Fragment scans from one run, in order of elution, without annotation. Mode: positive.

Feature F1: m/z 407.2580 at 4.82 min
peaks = [(105.052, 100), (405.216, 83), (361.199, 77), (405.185, 71), (215.127, 59), (317.227, 54), (331.675, 51), (359.141, 50), (371.258, 50), (398.205, 50), (185.082, 49), (97.101, 48), (155.989, 48), (363.150, 48), (201.049, 48), (365.152, 48), (125.061, 47), (297.202, 47), (373.228, 47), (233.116, 46), (358.214, 46), (173.112, 45), (291.115, 45), (181.046, 44), (332.241, 44), (157.120, 43), (295.082, 43), (85.062, 43)]

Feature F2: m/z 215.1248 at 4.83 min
peaks = [(105.054, 100), (106.060, 15), (194.086, 14), (191.098, 14), (123.067, 13), (104.048, 13), (131.104, 13), (140.043, 13), (152.824, 13), (208.103, 12), (160.120, 11), (193.117, 11), (144.992, 10), (184.066, 10), (196.110, 10), (197.104, 10), (173.062, 9), (116.962, 9), (199.036, 9), (95.086, 9), (169.165, 9), (134.884, 9), (193.006, 8), (185.107, 8), (133.924, 7), (215.122, 7), (91.052, 7), (147.145, 6)]

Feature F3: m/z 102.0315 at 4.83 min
peaks = [(88.022, 100), (79.016, 88), (82.022, 23), (84.959, 15), (78.999, 14), (100.037, 14), (97.027, 14), (96.090, 9), (88.894, 7), (91.022, 7), (88.048, 5), (84.981, 4)]

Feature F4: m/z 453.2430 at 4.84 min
peaks = [(453.244, 100), (451.260, 25), (451.237, 17), (239.057, 16), (437.294, 16), (218.164, 12), (171.104, 12), (230.120, 12), (107.089, 11), (116.079, 11), (305.667, 11), (209.125, 10), (225.098, 10), (227.063, 10), (297.095, 10), (343.154, 10), (165.125, 9), (251.120, 9), (421.679, 9), (451.365, 9), (249.181, 9), (352.224, 9), (419.219, 9), (149.102, 9), (334.141, 9), (364.192, 9), (189.051, 9), (231.081, 9)]

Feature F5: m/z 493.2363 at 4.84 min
peaks = [(493.242, 100), (491.280, 22), (490.252, 18), (379.723, 14), (461.711, 12), (249.119, 11), (335.208, 11), (468.815, 11), (189.089, 11), (327.160, 10), (185.131, 10), (265.190, 10), (312.015, 10), (407.247, 10), (364.221, 10), (468.113, 10), (109.102, 10), (197.129, 10), (265.085, 10), (143.096, 9), (235.131, 9), (269.063, 9), (283.163, 9), (349.175, 9), (439.073, 9), (456.227, 9), (278.155, 9), (476.287, 9)]

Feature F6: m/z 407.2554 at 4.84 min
peaks = [(407.250, 100), (325.230, 52), (396.254, 51), (405.221, 48), (123.077, 44), (168.105, 44), (93.044, 43), (109.112, 43), (348.192, 42), (105.059, 41), (151.101, 41), (219.111, 41), (333.207, 41), (402.107, 41), (91.113, 41), (133.096, 41), (109.067, 40), (125.096, 40), (214.041, 40), (220.123, 40), (360.765, 40), (189.111, 39), (191.043, 39), (111.115, 38), (210.132, 38), (337.211, 38), (405.715, 38), (108.053, 38)]

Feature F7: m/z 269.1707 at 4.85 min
peaks = [(240.230, 100), (254.245, 36), (240.266, 21), (269.169, 17), (223.133, 13), (99.046, 11), (225.217, 11), (211.203, 10), (245.105, 10), (151.048, 10), (249.090, 10), (139.065, 10), (229.206, 9), (123.117, 8), (222.791, 8), (221.975, 8), (253.067, 8), (151.067, 8), (191.142, 8), (133.067, 7), (253.175, 7), (250.144, 6), (241.004, 4)]

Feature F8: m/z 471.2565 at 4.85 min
peaks = [(227.129, 100), (453.255, 32), (223.089, 30), (454.257, 23), (469.561, 17), (171.096, 17), (371.193, 17), (267.157, 16), (416.688, 16), (425.226, 16), (123.088, 16), (194.103, 16), (314.117, 16), (153.085, 16), (89.058, 15), (157.125, 15), (371.258, 15), (207.105, 15), (280.141, 15), (392.227, 15), (405.274, 15), (461.792, 15), (469.238, 15), (245.067, 15), (249.185, 15), (374.125, 15), (333.170, 14), (210.120, 14)]

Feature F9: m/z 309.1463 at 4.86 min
peaks = [(309.149, 100), (179.086, 22), (162.069, 16), (235.076, 16), (157.103, 15), (255.103, 14), (139.077, 13), (291.188, 13), (195.089, 11), (205.130, 11), (211.111, 10), (265.147, 10), (195.064, 10), (149.131, 10), (193.091, 9), (228.093, 9), (117.067, 9), (269.027, 9), (291.138, 9), (201.086, 9), (227.093, 9), (293.209, 8), (123.115, 8), (168.105, 8), (133.101, 8), (207.078, 8), (229.074, 8), (168.082, 8)]

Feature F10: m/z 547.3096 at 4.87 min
peaks = [(547.314, 100), (545.336, 65), (359.207, 43), (333.218, 39), (403.150, 31), (238.123, 30), (415.239, 28), (151.083, 26), (217.145, 25), (219.088, 25), (213.120, 24), (257.066, 24), (351.201, 24), (131.082, 23), (187.146, 23), (428.125, 23), (532.353, 23), (248.127, 23), (203.100, 23), (227.123, 23), (175.094, 22), (339.140, 22), (416.697, 22), (418.242, 22), (277.181, 22), (544.637, 22), (349.213, 21), (371.216, 21)]

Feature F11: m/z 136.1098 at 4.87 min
peaks = [(136.111, 100), (93.069, 14), (116.960, 12), (101.117, 4)]

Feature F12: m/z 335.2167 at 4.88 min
peaks = [(335.221, 100), (333.197, 22), (291.160, 15), (145.056, 14), (238.031, 14), (175.200, 14), (325.133, 13), (299.177, 13), (307.152, 13), (223.101, 12), (285.103, 12), (133.110, 12), (256.115, 12), (151.966, 11), (185.061, 11), (293.211, 11), (202.097, 11), (235.055, 11), (306.075, 11), (123.041, 10), (193.123, 10), (267.095, 10), (93.069, 10), (111.111, 10), (185.093, 10), (267.138, 10), (283.070, 10), (229.113, 10)]

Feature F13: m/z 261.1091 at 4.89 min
peaks = [(261.112, 100), (239.119, 21), (246.153, 19), (137.126, 19), (95.086, 18), (139.982, 17), (221.185, 17), (248.130, 17), (157.008, 16), (237.068, 16), (171.029, 15), (223.901, 15), (203.148, 15), (186.020, 13), (219.934, 11), (168.945, 11), (227.132, 10), (237.025, 4)]

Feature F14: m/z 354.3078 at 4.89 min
peaks = [(354.309, 100), (320.257, 58), (337.193, 38), (105.068, 28), (147.116, 25), (282.276, 23), (321.258, 22), (124.082, 21), (219.176, 21), (184.166, 20), (167.109, 20), (189.046, 20), (332.209, 20), (125.099, 20), (266.117, 18), (302.149, 18), (93.069, 18), (208.180, 18), (253.089, 18), (332.938, 18), (238.178, 17), (310.232, 17), (209.040, 17), (259.232, 17), (292.262, 17), (202.041, 17), (241.195, 17), (277.244, 17)]

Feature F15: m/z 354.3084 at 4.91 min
peaks = [(354.312, 100), (320.257, 53), (302.248, 27), (254.249, 25), (85.069, 23), (247.237, 22), (337.178, 22), (172.989, 22), (294.289, 22), (199.104, 21), (295.164, 21), (93.067, 19), (146.998, 18), (277.240, 18), (109.102, 18), (167.105, 18), (194.150, 18), (194.186, 17), (239.186, 17), (230.087, 16), (162.141, 16), (238.218, 16), (250.257, 16), (321.268, 16), (123.121, 16), (161.132, 16), (275.041, 16), (346.176, 16)]

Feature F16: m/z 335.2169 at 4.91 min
peaks = [(335.221, 100), (127.035, 43), (303.926, 40), (163.056, 40), (99.082, 39), (145.107, 36), (95.082, 33), (187.110, 32), (290.148, 31), (296.166, 31), (233.222, 30), (279.152, 29), (231.057, 28), (317.204, 28), (262.219, 28), (299.123, 28), (173.138, 27), (325.190, 27), (85.032, 26), (243.208, 26), (244.093, 26), (333.203, 26), (295.129, 26), (121.056, 25), (99.044, 24), (145.047, 24), (201.043, 24), (333.147, 24)]

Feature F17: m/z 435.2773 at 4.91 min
peaks = [(435.277, 100), (433.259, 42), (433.149, 19), (417.267, 13), (357.100, 12), (419.197, 12), (433.304, 12), (139.051, 11), (276.174, 11), (81.069, 11), (209.080, 11), (403.104, 11), (433.681, 11), (121.039, 10), (150.132, 10), (177.086, 9), (227.124, 9), (281.143, 9), (351.182, 9), (390.141, 9), (419.242, 9), (416.265, 9), (93.072, 9), (304.221, 9), (171.117, 8), (209.123, 8), (223.148, 8), (277.161, 8)]

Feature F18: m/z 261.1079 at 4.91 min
peaks = [(241.111, 100), (207.105, 95), (174.074, 94), (201.170, 93), (218.214, 90), (216.089, 88), (243.155, 85), (233.073, 81), (160.972, 80), (216.064, 80), (220.099, 80), (219.117, 73), (165.033, 69), (182.078, 67), (223.092, 65), (190.062, 64), (221.113, 64), (161.092, 62), (149.097, 59), (228.090, 58), (235.091, 56), (238.150, 56), (239.122, 56), (141.100, 54), (217.074, 54), (190.139, 52), (245.192, 42), (205.761, 31)]

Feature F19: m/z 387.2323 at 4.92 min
peaks = [(387.233, 100), (358.097, 29), (377.183, 26), (204.088, 26), (347.173, 25), (376.693, 25), (167.149, 24), (186.099, 24), (367.212, 23), (181.164, 23), (383.175, 23), (139.044, 22), (385.309, 22), (378.150, 22), (181.040, 21), (216.125, 21), (365.041, 21), (139.143, 21), (349.845, 21), (97.064, 21), (176.110, 21), (113.096, 20), (219.111, 20), (221.119, 20), (319.192, 20), (223.098, 19), (244.046, 19), (151.111, 19)]

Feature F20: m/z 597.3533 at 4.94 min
peaks = [(597.359, 100), (595.329, 49), (175.132, 35), (301.281, 32), (117.088, 26), (409.181, 23), (423.201, 22), (595.292, 17), (235.071, 15), (594.367, 13), (127.072, 13), (367.136, 13), (219.141, 12), (349.052, 12), (361.885, 12), (234.177, 12), (435.213, 12), (171.096, 12), (361.158, 12), (595.838, 12), (193.128, 11), (241.099, 11), (263.216, 11), (135.115, 11), (487.199, 11), (594.411, 11), (207.131, 11), (337.179, 11)]

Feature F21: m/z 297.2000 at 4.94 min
peaks = [(297.202, 100), (240.230, 70), (279.229, 65), (113.096, 50), (237.086, 40), (239.228, 40), (290.173, 40), (165.066, 38), (255.239, 34), (279.116, 34), (219.079, 34), (257.251, 33), (169.118, 32), (239.117, 32), (277.207, 32), (284.052, 32), (127.109, 31), (213.044, 31), (195.155, 31), (238.104, 30), (252.087, 30), (156.054, 29), (223.074, 28), (133.101, 28), (231.075, 28), (236.118, 28), (281.204, 28), (209.097, 27)]

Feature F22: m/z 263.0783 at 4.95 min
peaks = [(263.080, 100), (235.086, 27), (261.115, 17), (217.068, 13), (159.064, 13), (245.155, 11), (108.014, 11), (261.146, 11), (230.036, 10), (252.112, 9), (111.979, 9), (202.930, 9), (206.084, 9), (97.064, 9), (159.115, 9), (208.086, 9), (199.143, 8), (220.168, 8), (155.046, 8), (180.057, 8), (219.093, 8), (220.883, 8), (183.119, 8), (228.126, 8), (243.137, 7), (111.113, 7), (207.085, 7), (236.064, 7)]

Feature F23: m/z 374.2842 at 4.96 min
peaks = [(299.254, 100), (356.271, 84), (188.103, 64), (306.022, 63), (359.032, 57), (97.101, 56), (214.147, 55), (121.107, 54), (293.082, 53), (309.101, 53), (253.251, 52), (107.087, 51), (264.243, 51), (195.119, 50), (91.054, 49), (165.094, 49), (191.068, 49), (213.117, 49), (335.143, 49), (93.071, 48), (372.183, 48), (243.183, 47), (357.160, 47), (241.062, 46), (256.039, 46), (276.118, 45), (307.134, 45), (343.660, 45)]

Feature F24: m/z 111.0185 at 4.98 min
peaks = [(88.022, 100), (79.016, 55), (100.011, 54), (87.003, 48), (91.025, 47), (97.007, 45), (89.926, 19), (97.025, 9), (109.098, 5)]

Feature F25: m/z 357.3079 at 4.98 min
peaks = [(254.248, 100), (357.309, 43), (255.247, 29), (197.084, 17), (312.673, 13), (348.164, 13), (159.150, 11), (317.172, 11), (349.196, 11), (265.076, 10), (325.180, 10), (170.129, 10), (237.172, 10), (123.075, 10), (349.170, 10), (254.281, 9), (311.225, 9), (256.195, 9), (275.133, 9), (291.200, 9), (306.266, 9), (259.205, 8), (197.185, 8), (255.126, 8), (323.219, 8), (277.118, 8), (156.111, 8), (302.215, 8)]

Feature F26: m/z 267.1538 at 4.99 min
peaks = [(267.157, 100), (255.164, 26), (222.156, 25), (147.051, 25), (212.104, 25), (194.131, 24), (251.206, 24), (257.177, 24), (234.104, 23), (131.049, 22), (109.102, 22), (165.163, 21), (205.150, 21), (249.138, 20), (158.996, 18), (165.122, 18), (219.984, 17), (131.960, 17), (225.106, 16), (215.182, 14), (164.903, 8), (233.146, 8), (238.123, 8), (250.887, 8)]

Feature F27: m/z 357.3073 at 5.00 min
peaks = [(254.246, 100), (357.308, 61), (255.248, 50), (261.137, 35), (240.135, 33), (282.213, 28), (219.118, 28), (288.138, 28), (355.320, 28), (317.134, 27), (328.162, 26), (97.099, 26), (313.131, 26), (125.092, 25), (229.099, 25), (263.158, 25), (333.123, 25), (151.146, 24), (314.121, 24), (345.181, 24), (197.193, 24), (317.197, 23), (155.019, 23), (159.102, 23), (151.106, 22), (179.102, 21), (319.185, 21), (165.166, 20)]

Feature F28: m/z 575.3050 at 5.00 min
peaks = [(311.125, 100), (125.095, 19), (573.300, 19), (401.202, 15), (142.939, 15), (227.125, 15), (573.336, 13), (188.075, 12), (328.234, 11), (415.255, 11), (308.153, 10), (223.071, 10), (225.106, 10), (420.242, 10), (573.368, 10), (158.092, 10), (209.048, 10), (264.124, 10), (272.131, 10), (173.130, 9), (523.168, 9), (312.261, 9), (387.237, 9), (571.857, 9), (169.121, 9), (192.103, 9), (307.277, 9), (417.281, 9)]

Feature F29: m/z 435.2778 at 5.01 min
peaks = [(433.252, 100), (435.284, 99), (341.127, 59), (382.155, 42), (139.050, 41), (342.136, 35), (325.115, 30), (433.154, 30), (355.121, 30), (365.151, 29), (137.921, 26), (364.138, 25), (95.082, 23), (205.045, 23), (263.100, 23), (357.267, 23), (157.082, 23), (329.132, 23), (272.975, 22), (147.118, 21), (427.268, 21), (209.129, 21), (323.118, 21), (154.925, 20), (337.108, 20), (364.244, 20), (147.077, 20), (109.105, 20)]

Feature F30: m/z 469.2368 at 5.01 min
peaks = [(469.242, 100), (467.259, 37), (299.136, 19), (143.105, 15), (183.123, 15), (445.708, 15), (332.259, 14), (139.075, 14), (433.250, 14), (461.245, 14), (335.219, 14), (184.114, 14), (341.138, 14), (193.051, 13), (334.163, 13), (461.279, 13), (163.121, 13), (453.264, 13), (223.148, 13), (261.189, 13), (303.198, 13), (309.202, 13), (413.161, 13), (149.053, 13), (189.125, 13), (324.889, 13), (467.213, 13), (123.046, 13)]

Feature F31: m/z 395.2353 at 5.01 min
peaks = [(311.123, 100), (395.240, 95), (393.204, 91), (167.136, 78), (378.267, 77), (177.051, 74), (161.104, 73), (96.053, 67), (119.070, 66), (255.969, 66), (379.235, 66), (267.121, 64), (171.124, 63), (180.941, 63), (183.963, 63), (307.179, 63), (393.226, 63), (336.101, 62), (365.129, 62), (187.129, 61), (110.106, 60), (125.095, 60), (128.021, 60), (128.971, 60), (222.985, 60), (229.113, 60), (243.099, 60), (263.103, 60)]

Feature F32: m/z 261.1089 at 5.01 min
peaks = [(198.086, 100), (242.107, 97), (239.091, 96), (107.087, 91), (141.091, 91), (181.107, 88), (231.160, 84), (252.950, 79), (156.009, 73), (198.147, 72), (223.169, 72), (95.087, 66), (230.144, 66), (235.098, 57), (255.816, 57), (258.856, 57), (228.096, 55), (187.129, 49), (162.999, 40)]

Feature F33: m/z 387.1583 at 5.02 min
peaks = [(341.129, 100), (323.121, 77), (359.141, 75), (136.921, 67), (364.143, 36), (343.141, 30), (190.947, 30), (305.109, 29), (172.943, 28), (325.119, 28), (179.982, 28), (329.008, 28), (154.932, 24), (159.104, 22), (382.161, 22), (251.001, 22), (365.167, 22), (154.972, 21), (324.123, 20), (192.120, 20), (176.990, 19), (286.118, 19), (279.179, 19), (98.984, 19), (148.988, 19), (196.063, 19), (343.116, 18), (368.904, 18)]

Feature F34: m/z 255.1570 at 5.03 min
peaks = [(227.127, 100), (135.119, 24), (210.125, 20), (163.112, 20), (209.115, 15), (181.120, 14), (228.132, 12), (125.063, 11), (97.068, 10), (99.043, 9), (169.100, 9), (111.046, 9), (139.068, 9), (121.072, 9), (211.215, 8), (119.083, 8), (121.116, 8), (145.098, 8), (147.111, 8), (190.169, 8), (125.092, 8), (147.080, 7), (191.102, 7), (229.131, 7), (121.096, 6), (237.138, 6), (117.089, 6), (107.048, 6)]

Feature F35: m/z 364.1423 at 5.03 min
peaks = [(341.133, 100), (342.124, 64), (348.250, 53), (111.083, 46), (323.117, 46), (154.935, 42), (324.124, 36), (319.249, 35), (249.141, 32), (321.163, 32), (207.133, 31), (183.176, 30), (279.192, 30), (359.169, 30), (362.316, 30), (324.215, 29), (159.111, 28), (171.104, 28), (359.198, 28), (93.065, 27), (335.685, 27), (119.084, 26), (169.046, 26), (172.110, 26), (207.099, 26), (136.923, 26), (209.158, 26), (167.103, 25)]

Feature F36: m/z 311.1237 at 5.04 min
peaks = [(311.126, 100), (142.938, 43), (293.210, 17), (111.077, 9), (135.078, 9), (266.147, 8), (113.132, 8), (153.092, 8), (237.116, 8), (243.093, 8), (125.095, 8), (149.138, 8), (247.215, 8), (121.105, 7), (127.149, 7), (155.138, 7), (169.128, 7), (191.172, 7), (98.977, 7), (195.169, 7), (291.200, 7), (249.879, 7), (144.930, 7), (155.106, 7), (211.171, 7), (175.100, 7), (277.180, 7), (139.070, 6)]

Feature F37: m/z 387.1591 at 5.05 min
peaks = [(345.174, 100), (163.003, 87), (341.131, 86), (136.922, 60), (305.102, 53), (346.176, 52), (323.118, 46), (359.144, 44), (364.146, 35), (294.217, 29), (127.077, 29), (190.957, 27), (192.877, 26), (181.016, 26), (163.121, 25), (111.057, 25), (155.107, 25), (99.044, 24), (98.984, 24), (378.657, 24), (300.187, 23), (382.160, 23), (298.070, 23), (346.121, 23), (368.254, 22), (97.064, 21), (347.136, 21), (117.054, 21)]

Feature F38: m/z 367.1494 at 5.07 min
peaks = [(367.152, 100), (166.973, 13), (184.176, 8), (245.151, 6), (365.133, 5), (167.979, 4), (211.140, 3), (221.087, 3), (168.971, 3), (365.206, 3), (119.088, 3), (163.111, 3), (167.069, 3), (197.115, 3), (209.149, 3), (225.112, 3), (365.242, 3), (99.080, 2), (165.089, 2), (183.182, 2), (365.195, 2), (191.101, 2), (238.163, 2), (105.070, 2), (203.145, 2), (111.054, 2), (97.027, 2), (365.263, 2)]

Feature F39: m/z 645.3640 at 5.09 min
peaks = [(183.174, 100), (184.176, 23), (323.189, 21), (305.178, 11), (109.100, 10), (95.085, 9)]

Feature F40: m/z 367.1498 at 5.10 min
peaks = [(367.152, 100), (166.973, 14), (245.150, 9), (184.177, 5), (185.183, 4), (139.075, 3), (365.134, 3), (254.208, 3), (82.067, 3), (132.090, 3), (163.080, 3), (328.079, 3), (365.235, 3), (213.102, 3), (365.185, 3), (109.106, 3), (329.262, 3), (351.294, 3), (253.149, 2), (281.211, 2), (168.968, 2), (179.110, 2), (190.098, 2), (267.160, 2), (237.165, 2), (111.082, 2), (164.078, 2), (204.179, 2)]

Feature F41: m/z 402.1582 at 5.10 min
peaks = [(379.148, 100), (201.110, 99), (178.967, 55), (361.134, 43), (397.151, 39), (345.166, 38), (183.100, 37), (275.154, 34), (129.055, 33), (160.957, 33), (257.142, 28), (239.134, 27), (329.158, 26), (111.044, 25), (380.149, 25), (214.987, 22), (101.059, 19), (202.113, 16), (163.002, 16), (102.063, 14), (390.141, 14), (196.977, 13), (154.133, 12), (255.154, 12), (258.148, 11), (95.088, 11), (119.087, 11), (129.011, 11)]

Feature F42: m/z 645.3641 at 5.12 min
peaks = [(183.174, 100), (184.176, 12), (323.187, 10), (95.085, 7), (109.101, 7), (165.164, 6), (305.178, 6)]

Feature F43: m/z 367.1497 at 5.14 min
peaks = [(367.153, 100), (166.972, 12), (183.174, 8), (185.177, 6), (245.146, 5), (165.094, 3), (142.948, 3), (184.176, 3), (170.103, 3), (106.085, 3), (336.229, 3), (344.734, 3), (200.105, 2), (227.141, 2), (149.134, 2), (296.166, 2), (222.100, 2), (176.115, 2), (314.160, 2), (183.213, 2), (265.147, 2), (280.201, 2), (305.215, 2), (110.072, 2), (121.098, 2), (246.148, 2), (143.067, 2), (277.184, 2)]

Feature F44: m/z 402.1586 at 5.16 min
peaks = [(379.147, 100), (361.137, 76), (239.127, 53), (257.140, 46), (160.957, 43), (397.153, 43), (196.977, 42), (345.169, 39), (275.154, 37), (380.149, 36), (178.966, 34), (163.003, 33), (381.142, 26), (329.163, 24), (202.119, 22), (163.030, 16), (127.108, 16), (258.148, 16), (101.059, 15), (129.056, 15), (363.136, 14), (387.175, 14), (311.084, 14), (380.755, 14), (238.943, 14), (180.962, 13), (207.142, 13), (281.201, 13)]

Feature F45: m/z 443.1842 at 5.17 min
peaks = [(379.146, 100), (361.137, 42), (239.130, 38), (257.141, 30), (380.150, 27), (397.157, 21), (160.959, 16), (275.156, 14), (178.968, 12), (196.977, 10), (240.136, 9), (381.141, 9), (214.991, 8), (258.144, 6), (362.138, 6), (293.163, 6), (398.163, 5), (415.160, 5), (441.252, 5), (179.110, 4), (416.168, 4), (219.176, 4), (187.050, 4), (322.310, 4)]

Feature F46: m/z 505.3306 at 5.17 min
peaks = [(505.332, 100), (335.222, 5), (503.272, 5), (503.329, 5), (371.241, 5), (177.127, 4), (160.095, 4), (270.099, 4), (149.129, 4), (425.169, 4), (485.382, 4), (188.103, 4), (503.319, 4), (123.115, 4), (183.170, 4), (362.222, 4), (261.150, 3), (197.135, 3), (380.224, 3), (123.082, 3), (137.098, 3), (159.114, 3), (157.105, 3), (125.092, 3), (271.176, 3), (169.100, 3), (131.106, 3), (444.226, 3)]

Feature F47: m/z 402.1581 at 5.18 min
peaks = [(379.149, 100), (163.004, 58), (178.965, 51), (397.157, 37), (361.140, 37), (257.141, 35), (160.958, 34), (239.130, 32), (345.170, 30), (381.144, 30), (196.976, 24), (397.191, 20), (276.156, 19), (380.145, 18), (214.984, 14), (105.078, 13), (201.113, 13), (275.153, 13), (390.652, 13), (99.074, 12), (178.998, 12), (398.155, 12), (359.141, 12), (129.051, 11), (382.252, 11), (302.228, 11), (247.106, 10), (249.040, 10)]

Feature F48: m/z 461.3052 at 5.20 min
peaks = [(461.310, 100), (415.130, 15), (417.126, 14), (133.081, 13), (93.065, 12), (379.102, 12), (183.176, 12), (459.279, 11), (420.133, 10), (243.149, 9), (300.132, 9), (397.125, 9), (149.100, 9), (220.948, 9), (201.111, 9), (361.127, 9), (139.051, 8), (219.955, 8), (317.147, 8), (373.130, 8), (436.117, 8), (273.115, 8), (395.120, 8), (257.153, 8), (177.134, 8), (293.119, 8), (399.118, 8), (119.087, 8)]

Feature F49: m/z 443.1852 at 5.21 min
peaks = [(379.146, 100), (361.137, 41), (397.157, 37), (239.131, 28), (275.153, 27), (380.149, 24), (257.143, 22), (160.957, 18), (214.991, 12), (381.135, 12), (196.978, 12), (178.969, 11), (355.104, 9), (362.132, 9), (364.153, 8), (363.141, 8), (441.279, 8), (337.100, 7), (293.162, 7), (440.761, 7), (240.134, 7), (233.002, 7), (338.303, 7), (382.140, 6), (398.177, 6), (258.143, 6), (441.218, 6), (258.181, 6)]

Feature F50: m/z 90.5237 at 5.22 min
peaks = [(88.023, 100), (79.016, 94), (80.872, 20), (88.078, 9)]

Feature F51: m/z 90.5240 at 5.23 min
peaks = [(79.013, 100), (88.007, 53), (88.022, 52), (79.032, 43)]

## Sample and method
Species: Homo sapiens
Acquired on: maXis
Study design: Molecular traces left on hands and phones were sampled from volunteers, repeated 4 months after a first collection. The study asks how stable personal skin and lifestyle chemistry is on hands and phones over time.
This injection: material: hand skin swab; method: maXis Impact, ESI positive; time: 4 months after first collection (Time2); extract: ethanol-water (1:1)
Study: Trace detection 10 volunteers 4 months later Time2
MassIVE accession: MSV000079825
